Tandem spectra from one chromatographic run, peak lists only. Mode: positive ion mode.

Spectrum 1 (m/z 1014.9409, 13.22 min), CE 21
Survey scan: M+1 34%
strong (>30%): 172.960 195.059 222.861 465.208 688.951 693.681 802.821 904.754 1001.044

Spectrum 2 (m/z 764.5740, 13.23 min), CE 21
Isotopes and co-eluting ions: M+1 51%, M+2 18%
strong (>30%): 102.128 764.574
weak (<5%): 607.388 663.454

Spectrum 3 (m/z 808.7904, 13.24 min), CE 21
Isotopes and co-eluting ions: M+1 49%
strong (>30%): 102.128
weak (<5%): 140.982 147.185 265.826 281.931 423.028 489.105 540.962

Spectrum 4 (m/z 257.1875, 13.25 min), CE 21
strong (>30%): 257.188
weak (<5%): 65.080 94.897 98.129 105.845 194.009 195.013 203.049

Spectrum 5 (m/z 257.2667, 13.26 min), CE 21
strong (>30%): 257.267
weak (<5%): 61.888 195.012 196.005

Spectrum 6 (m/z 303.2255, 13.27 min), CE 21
strong (>30%): 102.128
medium (5-30%): 124.862

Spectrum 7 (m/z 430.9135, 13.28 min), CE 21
strong (>30%): 158.964
medium (5-30%): 60.081 64.977 98.984 430.915
weak (<5%): 55.996 109.928 143.906 200.953 225.042

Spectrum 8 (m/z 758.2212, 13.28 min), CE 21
strong (>30%): 299.062 758.221
medium (5-30%): 221.084 281.051 341.018 355.070 359.029 415.036 429.088 503.105

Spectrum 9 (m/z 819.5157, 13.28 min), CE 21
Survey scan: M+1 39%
strong (>30%): 93.938 156.175 189.957 675.177 746.371 777.855

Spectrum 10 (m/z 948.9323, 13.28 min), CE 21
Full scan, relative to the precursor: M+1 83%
strong (>30%): 102.128 119.122 444.295
medium (5-30%): 286.323 304.913 398.749

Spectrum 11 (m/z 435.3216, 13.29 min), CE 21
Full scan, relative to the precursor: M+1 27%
strong (>30%): 84.929 225.237 273.162 435.326

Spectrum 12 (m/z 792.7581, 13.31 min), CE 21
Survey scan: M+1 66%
strong (>30%): 130.159 296.913 308.964 359.312 473.030 501.709 706.418 792.760

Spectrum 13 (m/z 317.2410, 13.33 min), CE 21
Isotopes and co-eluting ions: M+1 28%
strong (>30%): 102.128
medium (5-30%): 166.057

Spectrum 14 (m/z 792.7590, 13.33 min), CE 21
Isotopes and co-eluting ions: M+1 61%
strong (>30%): 141.710 158.362 323.848 415.131 615.000

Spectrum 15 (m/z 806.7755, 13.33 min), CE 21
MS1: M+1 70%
strong (>30%): 119.009 121.137 413.264 414.270 415.273 422.506 624.964

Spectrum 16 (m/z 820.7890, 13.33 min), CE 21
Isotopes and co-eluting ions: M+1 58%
strong (>30%): 88.112
medium (5-30%): 91.992 149.830 551.951

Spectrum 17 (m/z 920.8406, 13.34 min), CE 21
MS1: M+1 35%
strong (>30%): 621.561 623.572 920.852
medium (5-30%): 121.965 416.982 477.741 602.200

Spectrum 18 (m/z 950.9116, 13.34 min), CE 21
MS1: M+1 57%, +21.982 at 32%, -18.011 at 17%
strong (>30%): 950.913
medium (5-30%): 738.746 935.664
weak (<5%): 168.068 203.119 503.323 624.947

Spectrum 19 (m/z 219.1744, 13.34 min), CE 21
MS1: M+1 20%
strong (>30%): 219.174
weak (<5%): 92.925

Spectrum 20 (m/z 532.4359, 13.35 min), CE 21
strong (>30%): 69.019 81.016 93.120 114.095 142.123 172.135 380.386 425.371

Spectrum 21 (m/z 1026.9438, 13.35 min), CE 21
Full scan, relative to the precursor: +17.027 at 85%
strong (>30%): 1026.944
medium (5-30%): 185.965 330.948 336.026 513.494 1024.267

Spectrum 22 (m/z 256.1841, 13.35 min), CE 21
strong (>30%): 256.184
medium (5-30%): 194.009
weak (<5%): 88.076 125.107

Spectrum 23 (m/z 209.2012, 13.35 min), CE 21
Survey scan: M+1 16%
strong (>30%): 209.201
medium (5-30%): 149.023
weak (<5%): 167.034

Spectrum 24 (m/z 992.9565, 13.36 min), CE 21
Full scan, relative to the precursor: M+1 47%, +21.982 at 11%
strong (>30%): 992.959
medium (5-30%): 133.057 133.168 320.034 548.298 624.957 775.524 922.998

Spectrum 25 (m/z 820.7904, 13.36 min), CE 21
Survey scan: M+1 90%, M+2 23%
strong (>30%): 88.112
medium (5-30%): 87.878 110.117 158.964 202.860 227.199 550.219 616.408

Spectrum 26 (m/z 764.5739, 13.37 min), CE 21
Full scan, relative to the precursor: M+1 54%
strong (>30%): 102.128 764.574
weak (<5%): 551.327 663.453

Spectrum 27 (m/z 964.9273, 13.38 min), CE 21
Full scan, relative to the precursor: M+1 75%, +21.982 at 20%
strong (>30%): 964.936
medium (5-30%): 102.128 156.109 206.996 215.107 421.832 548.456 650.882

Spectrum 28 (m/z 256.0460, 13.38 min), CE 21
strong (>30%): 194.009 256.046
medium (5-30%): 125.107

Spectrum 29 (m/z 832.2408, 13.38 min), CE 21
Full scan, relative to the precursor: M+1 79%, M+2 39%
strong (>30%): 355.070 832.239
medium (5-30%): 170.190 221.085 239.095 281.052 299.062 359.031 402.925 415.037

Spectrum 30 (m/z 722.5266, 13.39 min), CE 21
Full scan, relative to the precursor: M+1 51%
strong (>30%): 607.391 663.453 722.527
medium (5-30%): 495.265 551.329
weak (<5%): 79.098 131.070 445.278 452.246 562.903

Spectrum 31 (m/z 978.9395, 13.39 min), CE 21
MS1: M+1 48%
strong (>30%): 978.949
medium (5-30%): 126.844 937.833 946.729

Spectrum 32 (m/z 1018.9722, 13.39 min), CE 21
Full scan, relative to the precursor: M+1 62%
strong (>30%): 1018.974
medium (5-30%): 428.005 873.982 1004.277
weak (<5%): 201.847 225.842 230.829

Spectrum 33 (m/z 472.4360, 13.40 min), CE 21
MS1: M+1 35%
strong (>30%): 102.128 108.947 188.789 202.090 213.994 405.727 434.972

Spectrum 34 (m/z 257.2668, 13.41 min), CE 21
strong (>30%): 257.267
weak (<5%): 59.021 195.013 196.005

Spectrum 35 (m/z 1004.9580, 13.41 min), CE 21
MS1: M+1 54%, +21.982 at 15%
strong (>30%): 1004.958
medium (5-30%): 156.845 156.854 233.986 258.769 593.402 635.161

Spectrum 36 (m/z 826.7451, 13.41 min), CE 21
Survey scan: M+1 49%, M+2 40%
strong (>30%): 369.352
medium (5-30%): 93.077 123.068 219.117 292.180 353.956 470.981 496.966 826.746

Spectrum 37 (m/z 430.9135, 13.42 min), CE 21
strong (>30%): 158.964
medium (5-30%): 60.081 64.977 98.984 430.915
weak (<5%): 61.931 208.952 217.772 223.907 361.909

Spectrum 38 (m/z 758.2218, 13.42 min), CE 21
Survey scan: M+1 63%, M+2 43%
strong (>30%): 758.221
medium (5-30%): 149.045 221.084 281.051 299.062 355.070 359.029 415.036 429.089 503.107

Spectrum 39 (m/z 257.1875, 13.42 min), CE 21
strong (>30%): 257.188
weak (<5%): 125.980 160.866 162.107 194.009 195.013 196.006

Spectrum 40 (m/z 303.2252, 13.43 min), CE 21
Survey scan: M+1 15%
strong (>30%): 102.128
medium (5-30%): 129.173 138.861 164.072 179.011

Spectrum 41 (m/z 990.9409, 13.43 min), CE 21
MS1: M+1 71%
strong (>30%): 203.085 990.950
medium (5-30%): 311.847 489.006 559.317 686.107 708.191 743.771

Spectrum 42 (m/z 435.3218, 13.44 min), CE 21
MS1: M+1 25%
strong (>30%): 435.325
medium (5-30%): 111.970 136.114 152.893 159.112 224.807 256.213 352.781

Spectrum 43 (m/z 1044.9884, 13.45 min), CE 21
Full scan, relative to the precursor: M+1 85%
strong (>30%): 1044.987
weak (<5%): 262.070 293.256 521.438 587.817

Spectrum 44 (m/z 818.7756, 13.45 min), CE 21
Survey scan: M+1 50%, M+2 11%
strong (>30%): 156.175 818.776
medium (5-30%): 92.103 140.904 156.138 157.800 164.807 202.875 321.779 488.889

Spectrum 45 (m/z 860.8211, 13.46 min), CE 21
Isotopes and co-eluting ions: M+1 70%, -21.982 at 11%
strong (>30%): 102.128
medium (5-30%): 860.827
weak (<5%): 131.125 230.973 319.117 358.732 404.363 532.261 601.167

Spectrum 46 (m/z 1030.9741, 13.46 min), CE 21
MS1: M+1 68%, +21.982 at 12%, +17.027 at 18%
strong (>30%): 1030.975
medium (5-30%): 109.038 117.897 195.029 346.301 407.658 839.433 882.132 917.052 977.232

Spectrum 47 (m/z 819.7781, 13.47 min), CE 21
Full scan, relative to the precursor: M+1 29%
strong (>30%): 819.780
medium (5-30%): 134.036 177.931 227.264 299.847 301.949 371.143 374.261 416.367 416.405

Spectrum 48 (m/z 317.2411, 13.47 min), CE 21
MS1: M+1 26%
strong (>30%): 102.128
medium (5-30%): 54.989 58.002 102.954 289.263 301.712

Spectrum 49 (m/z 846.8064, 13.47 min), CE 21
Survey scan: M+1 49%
strong (>30%): 156.958 253.781 361.018 623.961 782.469 846.805
medium (5-30%): 184.205

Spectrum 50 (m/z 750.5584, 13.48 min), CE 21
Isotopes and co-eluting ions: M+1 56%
strong (>30%): 88.112 750.558
weak (<5%): 607.392 663.449

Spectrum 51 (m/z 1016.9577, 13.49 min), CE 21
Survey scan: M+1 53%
strong (>30%): 1016.962
weak (<5%): 133.051 243.245 249.081 364.090 366.698 562.101 588.416 774.294

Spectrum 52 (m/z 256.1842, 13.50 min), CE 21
strong (>30%): 256.184
weak (<5%): 88.076 125.108 194.009

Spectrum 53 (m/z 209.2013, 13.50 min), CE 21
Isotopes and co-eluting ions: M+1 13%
strong (>30%): 209.201
weak (<5%): 149.023 167.034

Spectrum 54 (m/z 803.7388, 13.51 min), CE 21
strong (>30%): 413.266
medium (5-30%): 414.270
weak (<5%): 142.159 301.141

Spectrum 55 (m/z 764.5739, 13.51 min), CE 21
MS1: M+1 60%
strong (>30%): 102.128 764.574
weak (<5%): 369.352 663.454

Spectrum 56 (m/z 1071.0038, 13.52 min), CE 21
strong (>30%): 1071.004
weak (<5%): 167.994 200.931 226.031 356.987 436.319 467.506 536.533 579.530 624.035

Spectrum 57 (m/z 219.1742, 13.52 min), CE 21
strong (>30%): 219.174
weak (<5%): 66.055 99.046 140.124 149.909 177.090 178.134

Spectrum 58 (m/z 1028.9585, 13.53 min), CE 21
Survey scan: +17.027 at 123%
strong (>30%): 1028.957
weak (<5%): 217.828 329.799 365.289 370.260 469.962

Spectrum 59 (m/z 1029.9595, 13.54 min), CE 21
strong (>30%): 1029.963
weak (<5%): 188.062 188.785 202.244 234.263 578.979 689.863

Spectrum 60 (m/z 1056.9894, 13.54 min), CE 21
strong (>30%): 1056.986
medium (5-30%): 210.756 262.056 302.146 499.140 608.179

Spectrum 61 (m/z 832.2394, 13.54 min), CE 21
strong (>30%): 355.070 832.239
medium (5-30%): 170.154 182.970 221.084 281.052 285.010 299.062 359.028 415.038

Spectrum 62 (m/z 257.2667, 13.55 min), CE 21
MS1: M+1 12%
strong (>30%): 257.267
weak (<5%): 60.935 86.922 164.093 194.010 195.013

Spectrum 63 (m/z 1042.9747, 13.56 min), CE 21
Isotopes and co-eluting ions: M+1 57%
strong (>30%): 1042.977
medium (5-30%): 203.071 249.830 663.710 745.787 819.864 1006.470
weak (<5%): 131.960 378.439 381.208

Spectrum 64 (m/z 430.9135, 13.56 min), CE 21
strong (>30%): 158.964
medium (5-30%): 60.081 64.977 430.913
weak (<5%): 51.030 84.898 177.922 212.262 283.307

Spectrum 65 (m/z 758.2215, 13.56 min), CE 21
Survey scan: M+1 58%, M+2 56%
strong (>30%): 758.221
medium (5-30%): 149.045 281.051 299.062 341.018 355.070 359.029 415.036 429.088 503.106

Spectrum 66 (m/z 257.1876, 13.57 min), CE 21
strong (>30%): 257.188
weak (<5%): 77.098 113.842 125.107 195.013 196.006 222.868 228.001

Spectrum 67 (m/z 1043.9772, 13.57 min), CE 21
strong (>30%): 1043.979
medium (5-30%): 118.064 121.152 211.140 444.981 584.318 605.204

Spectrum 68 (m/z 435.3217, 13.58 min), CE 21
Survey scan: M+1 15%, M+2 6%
strong (>30%): 435.325
medium (5-30%): 52.143 68.507 90.193 91.673 96.168 99.938 109.383 177.045 279.503

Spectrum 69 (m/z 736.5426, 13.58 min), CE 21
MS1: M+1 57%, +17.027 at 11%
strong (>30%): 736.541
medium (5-30%): 551.328 607.390 663.453
weak (<5%): 146.827 173.122 361.076 581.337 606.734 727.479

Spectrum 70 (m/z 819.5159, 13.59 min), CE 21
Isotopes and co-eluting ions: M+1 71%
strong (>30%): 156.174 169.835 308.245 353.394 365.680 389.768 400.802 407.826 474.171 813.271

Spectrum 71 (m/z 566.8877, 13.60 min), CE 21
strong (>30%): 158.964 282.298 283.283 299.305 300.308 310.310 311.314 327.337 328.340 430.915

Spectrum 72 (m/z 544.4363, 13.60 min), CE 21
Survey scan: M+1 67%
strong (>30%): 77.024 89.060 102.128 158.964 225.055 227.084 332.193 361.872 408.863

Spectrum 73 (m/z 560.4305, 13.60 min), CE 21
strong (>30%): 158.964 170.154 175.215 280.825
medium (5-30%): 115.022 150.940 319.041 329.073

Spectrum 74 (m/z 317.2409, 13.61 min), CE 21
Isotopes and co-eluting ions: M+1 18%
strong (>30%): 102.128
medium (5-30%): 157.904 243.831

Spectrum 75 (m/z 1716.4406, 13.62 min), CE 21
strong (>30%): 161.961 169.324 195.937 200.796 269.476 270.369 948.568 1361.751 1616.336 1660.932

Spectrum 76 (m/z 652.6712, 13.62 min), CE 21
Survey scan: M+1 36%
strong (>30%): 88.112
medium (5-30%): 262.921 268.779 348.348 527.181

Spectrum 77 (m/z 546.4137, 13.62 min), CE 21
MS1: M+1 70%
strong (>30%): 61.910 80.064 156.138 360.174
medium (5-30%): 61.071

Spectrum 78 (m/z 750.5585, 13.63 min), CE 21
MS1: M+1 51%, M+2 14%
strong (>30%): 88.112 750.558
weak (<5%): 551.331 663.452

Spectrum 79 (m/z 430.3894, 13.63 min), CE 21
strong (>30%): 158.964
medium (5-30%): 60.081 64.977 430.388
weak (<5%): 98.984 132.952 267.285 294.940 311.294 360.030

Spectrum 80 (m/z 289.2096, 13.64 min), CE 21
strong (>30%): 88.112
medium (5-30%): 58.027 143.927 154.878

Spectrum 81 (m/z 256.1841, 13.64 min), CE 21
strong (>30%): 256.184
weak (<5%): 125.107 194.009

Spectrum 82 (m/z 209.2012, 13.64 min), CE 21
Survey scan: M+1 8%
strong (>30%): 209.201
weak (<5%): 149.023 167.034

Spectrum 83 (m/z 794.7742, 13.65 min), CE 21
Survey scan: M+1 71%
strong (>30%): 101.111 102.128 132.138 169.136 240.218 279.856 560.123 794.776

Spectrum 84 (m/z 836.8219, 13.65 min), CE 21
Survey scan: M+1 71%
strong (>30%): 102.128
weak (<5%): 651.535 836.814

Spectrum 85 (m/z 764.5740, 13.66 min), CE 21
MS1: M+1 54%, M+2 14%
strong (>30%): 102.128 764.574
weak (<5%): 663.454

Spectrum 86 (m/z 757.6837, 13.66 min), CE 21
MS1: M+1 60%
strong (>30%): 757.683
medium (5-30%): 389.339
weak (<5%): 149.045 281.051 299.061 355.071 369.352 415.037 429.088 503.107

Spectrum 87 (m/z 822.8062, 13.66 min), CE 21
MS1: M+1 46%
strong (>30%): 88.112
weak (<5%): 197.097 214.119 270.002 300.043 822.797

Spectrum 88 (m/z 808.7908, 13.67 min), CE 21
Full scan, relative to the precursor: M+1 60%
strong (>30%): 262.238 281.879 299.285 792.784 808.785

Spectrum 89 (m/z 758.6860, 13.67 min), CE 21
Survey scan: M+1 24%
strong (>30%): 758.686
weak (<5%): 281.051 299.062 355.069 359.028 389.339 390.342 415.035 429.090 503.107

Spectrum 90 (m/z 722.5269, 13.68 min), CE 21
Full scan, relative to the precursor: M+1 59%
strong (>30%): 663.453 722.527
medium (5-30%): 495.266 551.329 607.390
weak (<5%): 110.858 114.005 248.720 279.703 349.184

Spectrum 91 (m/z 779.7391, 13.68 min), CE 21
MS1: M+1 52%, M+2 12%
strong (>30%): 111.039 116.107 116.144 137.119 147.092 180.010 196.920 259.876 462.859 601.984

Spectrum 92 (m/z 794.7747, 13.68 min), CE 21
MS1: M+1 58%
strong (>30%): 88.926 137.921 513.060 684.240 733.435

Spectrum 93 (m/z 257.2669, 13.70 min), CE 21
strong (>30%): 257.267
weak (<5%): 88.076 96.115 110.892 139.037 184.842 195.013 196.006 200.236 203.034

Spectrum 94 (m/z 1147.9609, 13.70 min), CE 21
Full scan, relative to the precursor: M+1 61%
strong (>30%): 413.266
medium (5-30%): 301.141
weak (<5%): 212.096 228.758 254.064 293.953 325.346 413.301 617.233 999.576

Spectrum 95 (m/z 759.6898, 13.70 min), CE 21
strong (>30%): 759.690
medium (5-30%): 184.073 203.085 281.051 299.061 300.062
weak (<5%): 355.070 359.028 390.342 416.036

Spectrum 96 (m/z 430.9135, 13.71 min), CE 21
strong (>30%): 158.964
medium (5-30%): 60.081 64.977 430.916
weak (<5%): 68.889 98.984 118.133 208.953 294.937 310.025

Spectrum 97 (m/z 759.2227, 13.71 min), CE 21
strong (>30%): 759.222
medium (5-30%): 184.073 281.052 299.062 300.063 355.070 389.339 390.343 429.089 504.109

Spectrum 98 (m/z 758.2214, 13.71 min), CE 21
strong (>30%): 389.339 758.222
medium (5-30%): 281.051 299.061 355.070 359.029 390.342 415.037 429.088 503.107

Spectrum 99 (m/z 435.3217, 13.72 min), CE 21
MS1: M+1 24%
strong (>30%): 435.324
medium (5-30%): 306.803 341.421 389.712

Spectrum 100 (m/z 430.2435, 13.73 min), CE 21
strong (>30%): 158.964 430.243
medium (5-30%): 60.081 64.978 398.167
weak (<5%): 96.889 142.166 396.056 413.760

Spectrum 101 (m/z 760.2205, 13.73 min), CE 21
strong (>30%): 184.073 760.220
medium (5-30%): 80.948 158.964 281.051 299.062 301.060 417.035 504.106 505.106

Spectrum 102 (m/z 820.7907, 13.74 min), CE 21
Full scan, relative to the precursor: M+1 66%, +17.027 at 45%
strong (>30%): 102.128 144.011 178.984 207.214 362.446 413.266 497.831 590.520 730.316 820.788

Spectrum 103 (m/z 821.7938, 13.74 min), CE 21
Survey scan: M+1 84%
strong (>30%): 95.964 274.317 319.665 321.769 498.704 553.646 757.979 779.263 821.795

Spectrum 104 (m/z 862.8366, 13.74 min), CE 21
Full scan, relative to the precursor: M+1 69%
strong (>30%): 102.128
medium (5-30%): 200.201
weak (<5%): 144.930 202.067 340.688 584.558 606.628 615.237 625.299 789.227

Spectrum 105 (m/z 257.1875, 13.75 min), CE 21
strong (>30%): 257.188
weak (<5%): 186.816 195.012 196.005

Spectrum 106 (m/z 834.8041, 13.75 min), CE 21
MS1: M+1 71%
strong (>30%): 172.170 287.066 355.071 356.072 357.067 409.694 566.303 594.635 747.491 788.834

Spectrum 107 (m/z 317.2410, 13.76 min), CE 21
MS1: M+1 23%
strong (>30%): 102.128
medium (5-30%): 68.930 131.165 175.881

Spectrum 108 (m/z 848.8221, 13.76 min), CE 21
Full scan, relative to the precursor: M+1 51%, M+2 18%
strong (>30%): 131.100 183.786 186.186 194.815 286.146 362.714 381.081 496.428 825.651 848.823

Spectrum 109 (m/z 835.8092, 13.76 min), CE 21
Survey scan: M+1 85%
strong (>30%): 257.824 277.757 279.953 355.070 356.068 357.244 512.925 553.046 679.038 829.655

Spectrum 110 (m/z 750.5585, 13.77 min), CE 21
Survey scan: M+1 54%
strong (>30%): 88.112 750.558
weak (<5%): 607.390 663.453

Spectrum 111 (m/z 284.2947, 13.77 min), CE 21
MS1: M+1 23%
strong (>30%): 284.295
weak (<5%): 284.057

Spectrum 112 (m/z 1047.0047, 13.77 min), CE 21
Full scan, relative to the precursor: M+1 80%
strong (>30%): 1047.004
medium (5-30%): 380.703
weak (<5%): 118.992 142.932 325.303 419.817 462.023 469.145 605.644 772.296

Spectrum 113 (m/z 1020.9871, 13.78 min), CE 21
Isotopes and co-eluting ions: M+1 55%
strong (>30%): 1020.985
medium (5-30%): 138.819 221.764 232.200 294.792 312.090 320.817 430.349 449.936 524.093

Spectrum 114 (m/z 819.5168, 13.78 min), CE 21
strong (>30%): 154.961 156.138 273.205 288.720 429.240 464.511

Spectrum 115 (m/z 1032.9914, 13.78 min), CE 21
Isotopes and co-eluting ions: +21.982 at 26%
strong (>30%): 1032.988
medium (5-30%): 124.045 145.009 300.109 332.134 349.307 388.893 532.496 569.283

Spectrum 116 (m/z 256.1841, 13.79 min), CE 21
strong (>30%): 256.184
weak (<5%): 88.076 125.107 194.009 203.085

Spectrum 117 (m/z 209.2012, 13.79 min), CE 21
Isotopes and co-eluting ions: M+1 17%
strong (>30%): 209.201
weak (<5%): 149.023 167.034 203.086

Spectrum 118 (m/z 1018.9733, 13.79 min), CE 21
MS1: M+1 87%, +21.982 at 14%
strong (>30%): 1018.976
medium (5-30%): 202.090 545.067
weak (<5%): 128.849 305.125 598.091

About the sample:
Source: Homo sapiens; human cytomegalovirus
Instrument: Thermo Orbitrap Exploris 240
Preparation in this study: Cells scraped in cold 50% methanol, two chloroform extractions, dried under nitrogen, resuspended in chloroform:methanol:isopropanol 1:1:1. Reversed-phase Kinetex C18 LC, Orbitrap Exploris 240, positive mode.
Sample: treatment: HCMV infection with phosphonoacetic acid; strain: primary human foreskin fibroblasts (HFF); method: positive mode, reversed phase C18; dose: 100 ug/mL; time: 72 hours post infection; material: cultured primary fibroblast cells
Dataset: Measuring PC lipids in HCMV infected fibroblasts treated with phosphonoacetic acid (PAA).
